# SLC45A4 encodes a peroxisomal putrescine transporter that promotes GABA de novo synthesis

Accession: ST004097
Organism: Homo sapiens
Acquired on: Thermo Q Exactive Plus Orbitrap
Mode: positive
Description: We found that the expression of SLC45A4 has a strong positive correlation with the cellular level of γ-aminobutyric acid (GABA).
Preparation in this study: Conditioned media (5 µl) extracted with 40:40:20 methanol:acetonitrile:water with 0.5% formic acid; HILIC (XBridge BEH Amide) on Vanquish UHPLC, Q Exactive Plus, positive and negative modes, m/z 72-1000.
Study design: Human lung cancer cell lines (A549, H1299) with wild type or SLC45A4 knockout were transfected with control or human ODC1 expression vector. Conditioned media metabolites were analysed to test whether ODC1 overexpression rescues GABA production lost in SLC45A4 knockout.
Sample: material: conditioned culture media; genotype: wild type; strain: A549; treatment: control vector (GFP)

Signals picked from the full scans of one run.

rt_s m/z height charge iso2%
27 571.932 2.4e5 - -
69 554.906 3.2e5 1 -
70 391.284 2.9e5 - -
70 228.196 1.0e6 1 -
70 444.380 6.3e5 1 -
70 244.191 6.0e5 1 -
70 408.308 3.3e5 1 -
70 492.324 2.5e5 1 -
70 226.180 8.9e5 1 -
70 209.154 2.8e5 1 -
72 393.286 7.5e6 1 3
72 376.259 1.1e6 1 -
72 356.280 9.1e5 1 -
72 445.336 7.2e5 - -
72 505.327 4.9e5 1 -
72 663.453 3.5e5 - -
72 398.242 3.2e5 - -
73 437.194 3.0e5 1 -
73 421.317 2.8e5 1 -
73 576.411 3.7e6 1 7
73 532.385 3.6e6 1 6
73 620.437 3.3e6 1 8
73 488.358 3.2e6 1 5
73 444.332 2.6e6 - -
73 664.463 2.5e6 1 8
73 400.306 1.7e6 1 -
73 708.489 1.6e6 1 10
73 504.324 1.4e6 - -
73 680.480 1.3e6 1 10
73 434.313 1.2e6 1 -
73 360.363 1.2e6 1 -
73 752.515 9.9e5 1 12
73 432.238 9.3e5 1 5
73 473.265 7.3e5 1 -
73 415.212 5.0e5 1 -
73 721.507 3.8e5 1 16
73 797.545 2.6e5 1 -
74 332.331 2.5e6 1 3
74 796.542 5.7e5 - -
74 840.568 2.7e5 - -
75 313.321 3.1e6 1 2
75 304.300 3.8e5 1 -
76 288.290 4.9e5 1 -
78 675.440 2.3e5 2 -
78 274.274 2.2e5 1 -
81 606.370 4.3e5 2 -
81 628.383 4.0e5 2 -
81 584.357 3.9e5 2 -
81 562.343 3.9e5 2 -
81 650.396 3.6e5 2 -
81 672.409 2.8e5 2 -
81 215.125 2.6e5 - -
81 694.422 2.3e5 1 17
81 518.317 3.2e5 2 -
82 540.330 3.2e5 - -
83 217.105 4.6e5 - -
83 206.078 2.4e5 - -
84 165.051 2.5e6 1 -
84 222.055 7.1e5 1 -
86 151.197 4.3e5 - -
86 152.203 2.4e6 1 -
86 200.023 1.5e6 - -
86 182.032 4.5e5 - -
86 167.049 3.7e5 - -
86 225.072 3.6e5 - -
86 180.978 2.7e5 - -
86 199.039 2.4e5 - -
86 146.165 1.0e7 1 -
86 241.050 1.1e6 1 -
86 203.223 9.0e5 1 -
86 222.005 7.3e5 - -
86 129.139 6.1e5 - -
86 150.179 4.0e5 - -
86 166.052 2.9e5 - -
86 112.112 2.8e5 - -
87 140.002 1.5e6 1 -
87 175.001 5.2e5 - -
87 184.046 3.2e5 - -
87 176.139 5.9e5 - -
87 194.118 3.1e5 - -
88 118.087 5.5e6 1 -
88 104.993 7.1e5 - -
88 214.988 2.2e5 - -
89 133.983 2.4e5 - -
95 571.932 4.2e6 1 4
95 554.906 3.5e6 1 4
95 537.878 8.8e5 1 -
95 569.937 7.9e5 1 -
95 552.910 6.4e5 1 -
95 578.906 4.6e5 1 -
95 588.959 2.5e5 - -
95 614.939 2.3e5 1 -
103 107.967 2.4e5 - -
108 554.905 1.8e6 1 -
108 571.932 1.2e6 - -
108 537.878 4.9e5 - -
108 578.905 3.4e5 - -
108 552.910 3.1e5 - -
112 383.204 9.5e5 - -
114 361.222 2.2e6 1 -
